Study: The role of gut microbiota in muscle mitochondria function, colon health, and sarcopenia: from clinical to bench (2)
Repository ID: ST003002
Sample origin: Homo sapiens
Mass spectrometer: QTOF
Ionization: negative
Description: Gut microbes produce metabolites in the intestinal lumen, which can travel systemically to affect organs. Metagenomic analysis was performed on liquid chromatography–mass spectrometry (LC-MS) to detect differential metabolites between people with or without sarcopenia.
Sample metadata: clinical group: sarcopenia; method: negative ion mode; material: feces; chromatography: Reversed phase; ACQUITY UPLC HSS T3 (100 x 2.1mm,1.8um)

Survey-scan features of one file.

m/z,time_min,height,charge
395.243,5.81,3.1e2,-
201.889,5.81,2.9e2,-
406.267,5.81,2.7e2,-
643.276,5.82,7.3e2,-
708.286,5.82,4.6e2,-
119.037,5.82,3.2e2,-
158.847,5.84,3.8e2,-
383.152,5.85,9.6e2,-
423.973,5.85,8.8e2,-
342.098,5.85,6.0e2,-
461.947,5.85,5.3e2,-
395.079,5.86,4.6e2,-
253.123,5.86,4.2e2,-
218.007,5.86,3.5e2,-
197.930,5.86,3.5e2,-
531.298,5.87,8.6e2,-
470.276,5.87,3.3e2,-
445.253,5.87,3.2e2,-
443.255,5.87,9.6e2,-
441.239,5.87,5.2e2,-
268.954,5.87,3.4e2,-
749.278,5.88,3.3e2,-
392.227,5.88,3.1e2,-
365.208,5.89,3.5e2,-
339.181,5.90,4.0e2,-
253.827,5.90,4.0e2,-
263.129,5.91,4.8e2,-
177.845,5.92,4.4e2,-
179.841,5.93,3.7e2,-
567.297,5.93,3.2e2,-
255.159,5.94,3.3e2,-
197.930,5.94,2.8e2,-
393.276,5.94,2.4e2,-
194.956,5.95,4.3e2,-
268.953,5.95,3.1e2,-
609.327,5.96,1.0e3,1
580.237,5.96,9.3e2,-
553.219,5.96,3.9e2,-
218.006,5.96,3.3e2,-
607.312,5.96,2.6e2,-
513.287,5.97,4.0e2,-
514.124,5.97,3.5e2,-
363.941,5.97,2.5e2,-
473.110,5.98,5.5e2,-
407.138,5.98,5.3e2,-
103.977,5.98,2.8e2,-
464.301,6.01,6.2e2,-
149.060,6.01,3.7e2,-
299.113,6.02,7.8e2,-
395.243,6.04,2.7e2,-
211.134,6.05,8.3e2,-
251.126,6.05,6.3e2,-
167.144,6.05,4.3e2,-
437.253,6.05,3.1e2,-
476.182,6.05,3.1e2,-
981.017,6.05,2.8e2,-
158.847,6.05,2.6e2,-
354.008,6.06,4.7e2,-
356.006,6.06,4.0e2,-
188.137,6.06,8.0e2,-
390.156,6.09,4.9e2,-
311.998,6.09,4.5e2,-
438.094,6.09,3.7e2,-
325.201,6.09,3.4e2,-
439.269,6.10,4.5e2,-
218.877,6.10,3.5e2,-
269.137,6.10,3.2e2,-
495.331,6.11,1.1e3,1
119.037,6.11,3.0e2,-
245.895,6.11,6.4e2,-
470.274,6.12,6.7e2,-
471.284,6.12,5.5e2,-
232.058,6.12,3.7e2,-
255.159,6.12,3.6e2,-
371.243,6.12,3.1e2,-
405.263,6.13,3.6e2,-
520.909,6.13,3.1e2,-
341.195,6.14,6.6e2,-
493.312,6.14,2.9e2,-
399.274,6.15,4.4e2,-
173.013,6.16,3.8e2,-
423.273,6.16,2.9e2,-
145.041,6.17,4.2e2,-
131.038,6.18,3.4e2,-
503.335,6.19,6.3e2,-
441.284,6.20,6.0e2,-
170.885,6.21,5.5e2,-
241.793,6.21,3.3e2,-
470.199,6.21,4.2e2,-
428.256,6.23,7.4e2,-
159.044,6.23,6.6e2,-
393.270,6.23,5.0e2,-
589.234,6.23,3.9e2,-
249.015,6.24,1.1e3,-
509.216,6.24,5.5e2,-
622.076,6.24,5.4e2,-
204.030,6.24,3.7e2,-
495.214,6.25,7.0e2,-
209.154,6.25,3.9e2,-
300.160,6.26,5.5e2,-
216.880,6.26,4.9e2,-
573.230,6.26,4.4e2,-
253.827,6.26,3.1e2,-
194.956,6.26,4.3e2,-
171.103,6.26,3.7e2,-
255.159,6.26,3.4e2,-
299.186,6.27,6.3e2,-
257.176,6.27,3.5e2,-
215.165,6.27,3.3e2,-
457.222,6.28,7.1e2,-
479.111,6.30,4.7e2,-
636.233,6.30,3.9e2,-
554.202,6.30,3.2e2,-
519.121,6.31,7.8e2,-
335.131,6.31,7.4e2,-
179.086,6.31,4.5e2,-
127.007,6.31,4.4e2,-
197.765,6.31,4.0e2,-
405.263,6.31,1.0e3,-
110.984,6.31,3.7e2,-
136.892,6.31,2.7e2,-
441.241,6.32,4.3e2,-
634.888,6.32,2.9e2,-
415.215,6.35,9.6e2,-
141.128,6.35,9.3e2,-
465.284,6.35,3.3e2,-
206.974,6.36,2.8e2,-
254.948,6.36,2.4e2,-
179.841,6.36,3.1e2,-
119.037,6.36,2.9e2,-
253.145,6.37,2.6e2,-
170.887,6.38,6.2e2,-
493.314,6.38,4.0e2,-
366.173,6.39,5.6e2,-
513.287,6.39,3.2e2,-
411.184,6.39,2.8e2,-
125.874,6.40,3.0e2,-
241.144,6.41,7.0e2,-
285.207,6.41,6.7e2,-
218.006,6.41,3.2e2,-
981.015,6.42,2.9e2,-
556.218,6.45,7.4e2,-
253.827,6.45,3.4e2,-
529.282,6.46,3.9e2,-
94.981,6.47,2.5e2,-
211.000,6.48,3.7e2,-
768.860,6.48,2.4e2,-
983.989,6.49,3.5e2,-
509.217,6.50,9.0e2,-
198.907,6.50,6.5e2,-
329.232,6.50,3.8e2,-
145.865,6.50,3.5e2,-
415.215,6.50,2.9e2,-
572.212,6.51,3.1e2,-
552.306,6.51,2.9e2,-
245.895,6.53,9.5e2,-
405.264,6.53,8.4e2,-
216.880,6.53,7.1e2,-
182.930,6.53,3.5e2,-
257.175,6.54,3.4e2,-
171.103,6.54,2.6e2,-
291.160,6.55,4.5e2,-
199.902,6.55,3.1e2,-
499.916,6.55,2.8e2,-
197.905,6.55,8.3e2,-
351.180,6.55,3.9e2,-
271.191,6.55,3.7e2,-
179.841,6.55,3.0e2,-
411.183,6.56,5.0e2,-
218.876,6.56,4.9e2,-
385.131,6.56,2.6e2,-
269.248,6.57,3.1e2,-
254.948,6.57,2.3e2,-
467.298,6.59,4.5e2,-
401.299,6.59,4.0e2,-
392.172,6.59,3.4e2,-
433.117,6.60,8.0e2,-
520.908,6.61,3.3e2,-
484.301,6.62,3.6e2,-
871.271,6.63,8.3e2,-
536.074,6.63,7.7e2,-
597.970,6.63,7.4e2,-
535.097,6.63,4.0e2,-
485.219,6.63,3.9e2,-
555.080,6.63,3.5e2,-
473.089,6.63,3.4e2,-
500.126,6.63,2.9e2,-
533.100,6.64,8.7e2,-
159.051,6.64,7.7e2,-
498.128,6.64,7.4e2,-
413.125,6.64,7.3e2,-
363.138,6.64,7.0e2,-
535.058,6.64,5.4e2,-
595.973,6.64,4.1e2,-
143.991,6.65,4.6e2,-
405.263,6.67,5.4e2,-
652.229,6.67,4.4e2,-
399.184,6.67,2.7e2,-
500.321,6.68,4.2e2,-
200.138,6.68,3.3e2,-
